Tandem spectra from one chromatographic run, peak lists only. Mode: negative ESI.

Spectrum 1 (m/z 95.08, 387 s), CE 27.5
{"ions": [[94.89, 100]]}

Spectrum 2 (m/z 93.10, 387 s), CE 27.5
{"ions": [[73.03, 1], [92.85, 100]]}

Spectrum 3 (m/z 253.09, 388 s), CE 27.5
{"ions": [[195.96, 4], [224.96, 4], [229.71, 3], [233.94, 17], [235.00, 100], [236.14, 3], [243.75, 4], [253.18, 11]]}

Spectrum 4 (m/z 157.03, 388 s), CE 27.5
{"ions": [[83.10, 1], [94.85, 1], [99.03, 1], [111.01, 1], [112.07, 1], [113.00, 9], [125.02, 2], [128.03, 1], [129.16, 2], [138.42, 2], [139.17, 4], [140.14, 1], [157.01, 100]]}

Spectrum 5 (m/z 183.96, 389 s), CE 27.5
{"ions": [[57.02, 16], [68.85, 8], [83.26, 7], [89.03, 89], [91.89, 12], [101.98, 12], [121.22, 7], [125.04, 17], [137.19, 13], [139.08, 88], [139.96, 39], [141.01, 6], [143.03, 10], [151.08, 5], [153.13, 5], [153.94, 4], [154.92, 13], [157.17, 8], [164.95, 100], [166.29, 17], [168.76, 5], [174.02, 7]]}

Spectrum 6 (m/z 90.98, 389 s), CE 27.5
{"ions": [[59.09, 6], [70.91, 6], [88.89, 3], [91.03, 100]]}

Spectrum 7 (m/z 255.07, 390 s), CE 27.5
{"ions": [[211.24, 3], [236.79, 100], [237.77, 2], [255.00, 14]]}

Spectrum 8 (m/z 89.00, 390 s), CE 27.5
{"ions": [[87.98, 4], [88.89, 100]]}

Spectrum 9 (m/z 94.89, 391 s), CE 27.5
{"ions": [[65.09, 1], [94.85, 100]]}

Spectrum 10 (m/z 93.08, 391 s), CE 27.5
{"ions": [[92.93, 100]]}

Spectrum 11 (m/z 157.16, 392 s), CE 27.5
{"ions": [[95.06, 1], [96.89, 1], [99.08, 1], [111.00, 1], [112.94, 3], [115.02, 1], [129.85, 1], [138.00, 1], [139.06, 13], [141.06, 1], [148.86, 1], [157.07, 100]]}

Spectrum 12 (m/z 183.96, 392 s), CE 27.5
{"ions": [[56.91, 25], [68.62, 6], [89.04, 96], [93.19, 6], [96.88, 15], [101.04, 28], [101.89, 16], [108.97, 10], [112.94, 14], [117.83, 12], [120.99, 13], [124.11, 9], [129.03, 11], [138.97, 94], [139.88, 11], [140.96, 19], [151.02, 18], [153.08, 21], [165.09, 100], [165.95, 41], [174.95, 26], [184.02, 19]]}

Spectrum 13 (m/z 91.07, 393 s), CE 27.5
{"ions": [[58.99, 7], [70.96, 12], [88.83, 7], [91.12, 100]]}

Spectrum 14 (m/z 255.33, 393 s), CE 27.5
{"ions": [[210.99, 3], [232.86, 2], [236.91, 100], [238.02, 6], [246.02, 5], [246.96, 5], [254.99, 14]]}

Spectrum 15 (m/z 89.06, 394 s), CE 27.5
{"ions": [[70.98, 1], [88.96, 100]]}

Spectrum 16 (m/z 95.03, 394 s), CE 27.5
{"ions": [[94.86, 100]]}

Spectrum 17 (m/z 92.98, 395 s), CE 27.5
{"ions": [[92.91, 100]]}

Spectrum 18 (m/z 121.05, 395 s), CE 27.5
{"ions": [[77.01, 2], [120.95, 100]]}

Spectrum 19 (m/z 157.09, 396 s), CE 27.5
{"ions": [[94.90, 1], [99.10, 1], [101.11, 2], [111.19, 1], [111.97, 2], [113.07, 6], [114.14, 1], [124.83, 2], [128.09, 2], [138.09, 1], [139.00, 4], [140.20, 1], [141.98, 1], [157.09, 100]]}

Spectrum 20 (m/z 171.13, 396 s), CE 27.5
{"ions": [[75.94, 3], [78.94, 6], [84.96, 1], [86.96, 2], [98.76, 3], [100.00, 2], [109.12, 1], [111.90, 1], [115.01, 1], [125.05, 7], [126.11, 2], [127.11, 25], [128.02, 4], [138.88, 1], [140.91, 3], [142.20, 1], [142.91, 3], [152.12, 8], [153.10, 13], [154.05, 14], [156.97, 1], [171.03, 100]]}

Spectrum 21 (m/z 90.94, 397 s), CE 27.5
{"ions": [[59.03, 7], [70.84, 7], [88.91, 3], [91.05, 100]]}

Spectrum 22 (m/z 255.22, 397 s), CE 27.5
{"ions": [[192.06, 2], [199.90, 2], [211.09, 3], [222.24, 3], [235.86, 3], [236.93, 100], [237.98, 7], [239.19, 4], [240.22, 3], [245.07, 5], [246.04, 14], [246.88, 3], [255.04, 18]]}

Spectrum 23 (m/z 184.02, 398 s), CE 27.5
{"ions": [[69.04, 22], [86.88, 12], [89.02, 40], [97.21, 3], [100.86, 6], [109.08, 17], [121.21, 10], [122.18, 3], [123.28, 3], [124.07, 4], [124.93, 14], [139.03, 100], [140.07, 14], [140.98, 10], [153.27, 3], [155.89, 4], [165.05, 58], [165.71, 2], [167.09, 12], [168.87, 3], [174.88, 5]]}

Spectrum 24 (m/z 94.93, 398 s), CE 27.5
{"ions": [[76.97, 1], [94.81, 100]]}

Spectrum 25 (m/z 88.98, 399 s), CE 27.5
{"ions": [[70.91, 1], [88.93, 100]]}

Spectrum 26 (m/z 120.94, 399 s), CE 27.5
{"ions": [[76.81, 3], [93.05, 1], [120.96, 100]]}

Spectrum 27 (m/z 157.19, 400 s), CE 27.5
{"ions": [[59.06, 1], [71.04, 1], [97.08, 1], [100.94, 1], [111.13, 1], [112.03, 1], [112.98, 8], [124.04, 1], [124.83, 1], [127.90, 1], [139.01, 9], [149.02, 1], [157.06, 100]]}

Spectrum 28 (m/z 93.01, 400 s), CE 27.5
{"ions": [[74.72, 1], [92.92, 100]]}

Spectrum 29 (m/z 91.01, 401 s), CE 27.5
{"ions": [[58.96, 7], [70.89, 11], [88.98, 3], [90.90, 100]]}

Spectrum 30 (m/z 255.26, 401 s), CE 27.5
{"ions": [[191.93, 4], [211.10, 9], [213.91, 3], [226.03, 4], [232.97, 2], [233.63, 3], [235.06, 3], [236.79, 100], [237.83, 3], [245.93, 5], [247.04, 4], [255.18, 17]]}

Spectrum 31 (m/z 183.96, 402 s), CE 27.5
{"ions": [[56.66, 5], [68.96, 26], [88.94, 45], [96.97, 4], [98.13, 6], [101.01, 17], [102.12, 5], [109.15, 7], [110.92, 6], [123.92, 7], [124.96, 13], [138.00, 12], [138.90, 100], [140.02, 27], [140.72, 9], [150.78, 8], [153.71, 27], [154.94, 7], [162.09, 8], [165.01, 61], [165.81, 12], [173.87, 6]]}

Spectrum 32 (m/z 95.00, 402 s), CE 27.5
{"ions": [[94.03, 12], [94.89, 100]]}

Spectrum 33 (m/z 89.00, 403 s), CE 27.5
{"ions": [[87.99, 2], [89.02, 100]]}

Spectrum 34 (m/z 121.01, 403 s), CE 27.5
{"ions": [[76.96, 3], [120.95, 100]]}

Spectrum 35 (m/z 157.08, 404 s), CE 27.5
{"ions": [[57.03, 1], [59.09, 1], [99.15, 2], [100.90, 4], [111.04, 2], [112.79, 6], [113.90, 1], [127.15, 1], [127.98, 1], [130.05, 1], [139.02, 7], [147.58, 3], [149.14, 1], [157.05, 100]]}

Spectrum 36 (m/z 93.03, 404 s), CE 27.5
{"ions": [[91.89, 2], [92.92, 100]]}

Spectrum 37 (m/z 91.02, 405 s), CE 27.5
{"ions": [[59.00, 5], [70.85, 10], [88.94, 5], [90.90, 100]]}

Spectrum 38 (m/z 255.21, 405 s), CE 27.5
{"ions": [[113.03, 2], [212.09, 3], [226.12, 2], [233.05, 6], [233.94, 2], [235.89, 9], [236.88, 100], [237.86, 6], [242.13, 3], [245.91, 16], [246.98, 2], [255.08, 20]]}

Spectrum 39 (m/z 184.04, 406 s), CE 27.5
{"ions": [[56.99, 4], [68.80, 4], [85.02, 4], [88.91, 22], [96.90, 6], [101.14, 12], [108.83, 4], [111.19, 4], [112.10, 5], [120.95, 7], [124.06, 6], [124.85, 17], [137.16, 6], [138.92, 89], [139.89, 7], [152.09, 6], [152.90, 8], [155.01, 3], [165.06, 100], [166.06, 6], [167.09, 3], [176.04, 4]]}

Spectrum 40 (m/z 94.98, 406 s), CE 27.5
{"ions": [[94.90, 100]]}

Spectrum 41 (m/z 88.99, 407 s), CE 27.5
{"ions": [[59.09, 1], [70.98, 1], [88.83, 100]]}

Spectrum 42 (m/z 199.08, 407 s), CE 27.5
{"ions": [[72.90, 2], [107.02, 4], [115.02, 2], [123.21, 2], [126.00, 9], [127.02, 6], [128.20, 6], [134.92, 9], [135.90, 5], [137.03, 4], [152.76, 7], [154.20, 5], [154.93, 66], [157.01, 8], [166.03, 8], [167.04, 3], [179.89, 2], [180.94, 65], [182.07, 2], [183.10, 11], [188.83, 11], [199.21, 100]]}

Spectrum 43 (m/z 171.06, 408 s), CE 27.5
{"ions": [[74.91, 3], [77.02, 1], [78.69, 2], [83.08, 1], [104.95, 2], [105.60, 1], [108.99, 1], [110.88, 2], [124.17, 4], [124.98, 6], [126.04, 4], [127.06, 26], [128.20, 2], [138.98, 2], [140.86, 1], [142.11, 1], [142.92, 3], [152.00, 8], [153.06, 15], [171.06, 100]]}

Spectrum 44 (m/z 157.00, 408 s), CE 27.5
{"ions": [[97.87, 1], [101.04, 1], [111.01, 2], [113.11, 6], [114.15, 1], [127.20, 1], [137.97, 2], [139.00, 15], [157.11, 100]]}

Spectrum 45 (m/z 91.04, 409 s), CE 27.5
{"ions": [[58.93, 6], [70.92, 5], [88.98, 4], [90.94, 100]]}

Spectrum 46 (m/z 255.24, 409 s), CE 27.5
{"ions": [[112.94, 2], [194.95, 4], [200.09, 3], [210.13, 5], [210.90, 17], [224.53, 4], [232.73, 5], [233.89, 3], [235.87, 9], [236.92, 100], [237.98, 10], [242.34, 4], [245.69, 26], [246.84, 10], [255.19, 47]]}

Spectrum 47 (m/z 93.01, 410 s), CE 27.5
{"ions": [[92.98, 100]]}

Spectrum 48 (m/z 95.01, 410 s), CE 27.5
{"ions": [[94.88, 100]]}

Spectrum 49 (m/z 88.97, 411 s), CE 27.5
{"ions": [[58.98, 2], [89.00, 100]]}

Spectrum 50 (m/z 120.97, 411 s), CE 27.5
{"ions": [[76.97, 5], [93.06, 2], [98.00, 1], [120.88, 100]]}

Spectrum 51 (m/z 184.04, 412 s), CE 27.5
{"ions": [[69.02, 26], [89.05, 39], [98.97, 11], [100.97, 8], [102.13, 6], [109.17, 9], [112.06, 9], [120.94, 5], [123.18, 11], [125.11, 9], [139.13, 100], [140.01, 46], [140.92, 15], [142.23, 6], [144.04, 9], [155.23, 5], [157.08, 5], [165.11, 66], [165.94, 22], [166.99, 33], [175.33, 4], [184.00, 12]]}

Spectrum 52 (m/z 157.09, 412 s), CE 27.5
{"ions": [[75.06, 1], [84.98, 1], [98.85, 2], [101.03, 2], [112.10, 1], [112.91, 6], [115.16, 2], [126.87, 1], [127.98, 1], [139.15, 5], [157.08, 100]]}

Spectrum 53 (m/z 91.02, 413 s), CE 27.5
{"ions": [[58.85, 7], [70.81, 9], [88.84, 4], [90.96, 100]]}

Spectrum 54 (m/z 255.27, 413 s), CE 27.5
{"ions": [[193.12, 5], [210.98, 10], [228.00, 3], [235.93, 2], [236.92, 100], [237.96, 9], [239.23, 4], [245.99, 18], [246.99, 5], [255.31, 25]]}

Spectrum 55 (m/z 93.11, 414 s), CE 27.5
{"ions": [[91.89, 2], [92.93, 100]]}

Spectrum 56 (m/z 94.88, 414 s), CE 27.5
{"ions": [[93.98, 6], [94.97, 100]]}

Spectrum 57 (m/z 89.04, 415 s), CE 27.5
{"ions": [[71.04, 1], [88.87, 100]]}

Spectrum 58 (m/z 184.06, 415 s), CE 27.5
{"ions": [[88.85, 78], [96.93, 7], [101.07, 26], [106.76, 9], [109.31, 15], [113.00, 7], [113.89, 13], [121.11, 9], [122.01, 10], [124.89, 9], [126.11, 6], [128.27, 9], [139.07, 84], [140.01, 43], [141.05, 12], [142.77, 9], [146.98, 7], [154.94, 6], [165.04, 100], [165.94, 15], [166.83, 8], [184.13, 9]]}

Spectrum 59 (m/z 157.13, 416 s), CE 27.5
{"ions": [[101.19, 2], [110.94, 1], [112.03, 1], [113.10, 5], [124.91, 1], [125.99, 2], [128.89, 1], [138.06, 1], [138.86, 7], [148.09, 1], [154.67, 1], [157.02, 100]]}

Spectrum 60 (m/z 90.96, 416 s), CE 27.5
{"ions": [[58.99, 5], [70.94, 6], [74.91, 1], [88.86, 4], [90.99, 100]]}

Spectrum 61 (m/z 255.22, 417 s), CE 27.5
{"ions": [[143.96, 4], [148.17, 3], [154.91, 2], [183.10, 4], [192.03, 4], [211.01, 11], [235.91, 11], [236.87, 100], [237.67, 12], [239.99, 2], [245.92, 20], [246.87, 14], [254.97, 41]]}

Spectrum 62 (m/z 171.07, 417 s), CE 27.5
{"ions": [[98.86, 1], [108.90, 1], [110.03, 1], [111.14, 2], [122.88, 1], [123.91, 1], [125.03, 5], [126.10, 4], [127.06, 21], [128.04, 3], [139.00, 2], [142.08, 1], [142.92, 1], [152.10, 4], [153.02, 14], [154.05, 2], [171.05, 100]]}

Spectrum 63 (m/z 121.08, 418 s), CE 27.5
{"ions": [[76.92, 5], [120.91, 100]]}

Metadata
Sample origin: Rattus norvegicus
Instrument: Thermo Q Exactive Orbitrap
Sample: material: brain tissue; method: negative mode, reversed phase C18-PFP; chromatography: Reversed phase; ACE Excel 2 C18-PFP (100 x 2.1mm, 2um)
Data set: Cocaine administration and withdrawal
